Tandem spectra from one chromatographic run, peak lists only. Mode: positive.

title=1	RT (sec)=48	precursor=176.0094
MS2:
95.0094 | 100 / 96.8692 | 10 / 104.0170 | 40 / 107.9750 | 15 / 112.8567 | 6 / 125.0094 | 12
END

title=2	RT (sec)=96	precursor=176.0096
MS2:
86.0030 | 54 / 86.9944 | 11 / 95.0085 | 100 / 96.0087 | 29 / 99.9762 | 11 / 104.0135 | 46 / 109.9711 | 12 / 116.0077 | 20 / 125.0126 | 31 / 146.0157 | 12
END

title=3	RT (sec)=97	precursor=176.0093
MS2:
85.9893 | 8 / 86.0036 | 42 / 86.9940 | 41 / 95.0095 | 100 / 96.0058 | 28 / 96.9184 | 7 / 104.0145 | 63 / 116.0061 | 19 / 116.9982 | 9 / 125.0104 | 22
END

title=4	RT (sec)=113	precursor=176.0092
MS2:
76.9979 | 11 / 77.9893 | 7 / 86.0041 | 12 / 86.9932 | 18 / 95.0094 | 100 / 96.0109 | 12 / 97.9956 | 9 / 104.0132 | 24 / 116.0042 | 38 / 125.0107 | 7
END

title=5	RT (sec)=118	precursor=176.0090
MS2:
86.0032 | 21 / 86.9935 | 19 / 87.9311 | 8 / 95.0092 | 100 / 96.0041 | 16 / 104.0143 | 62 / 116.0049 | 44 / 125.0119 | 13 / 137.0077 | 8 / 146.0081 | 8
END

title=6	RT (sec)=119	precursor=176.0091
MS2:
86.0065 | 23 / 86.9930 | 16 / 95.0084 | 83 / 95.9767 | 9 / 97.0058 | 10 / 104.0154 | 100 / 106.9993 | 11 / 116.0060 | 17 / 125.0132 | 28 / 146.0085 | 23
END

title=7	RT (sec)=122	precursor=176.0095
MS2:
78.0154 | 9 / 86.0033 | 40 / 86.9935 | 12 / 95.0085 | 100 / 95.1146 | 9 / 96.0014 | 21 / 104.0134 | 53 / 107.0011 | 17 / 116.0056 | 28 / 125.0130 | 39
END

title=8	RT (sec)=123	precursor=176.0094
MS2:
77.9872 | 7 / 86.0053 | 11 / 86.9936 | 5 / 95.0094 | 100 / 96.0002 | 8 / 104.0151 | 38 / 116.0068 | 15 / 118.0015 | 8 / 125.0114 | 6 / 146.0052 | 9
END

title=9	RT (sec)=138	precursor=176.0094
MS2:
85.9710 | 6 / 86.0026 | 18 / 95.0092 | 100 / 96.0082 | 6 / 104.0125 | 59 / 116.0048 | 38 / 117.0020 | 7 / 120.9644 | 5 / 125.0088 | 10 / 146.0089 | 6
END

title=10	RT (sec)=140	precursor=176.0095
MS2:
77.9927 | 6 / 86.0030 | 9 / 86.9943 | 9 / 95.0094 | 100 / 102.9506 | 6 / 104.0144 | 23 / 109.9911 | 7 / 110.9867 | 5 / 116.0036 | 28 / 125.0011 | 8
END

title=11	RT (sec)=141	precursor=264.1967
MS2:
97.0636 | 2 / 107.0730 | 37 / 108.0809 | 5 / 109.0837 | 2 / 121.0868 | 3 / 134.0944 | 2 / 150.1277 | 57 / 151.1294 | 8 / 178.0852 | 2 / 264.1964 | 100
END

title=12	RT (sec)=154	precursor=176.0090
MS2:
86.0037 | 29 / 95.0090 | 100 / 95.9959 | 16 / 103.9839 | 10 / 104.0144 | 50 / 116.0068 | 25 / 119.1314 | 10 / 125.0024 | 10 / 137.0019 | 8 / 146.0080 | 18
END

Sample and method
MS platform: Maxis II HD Bruker q-TOF
Sample: run type: standard
Dataset: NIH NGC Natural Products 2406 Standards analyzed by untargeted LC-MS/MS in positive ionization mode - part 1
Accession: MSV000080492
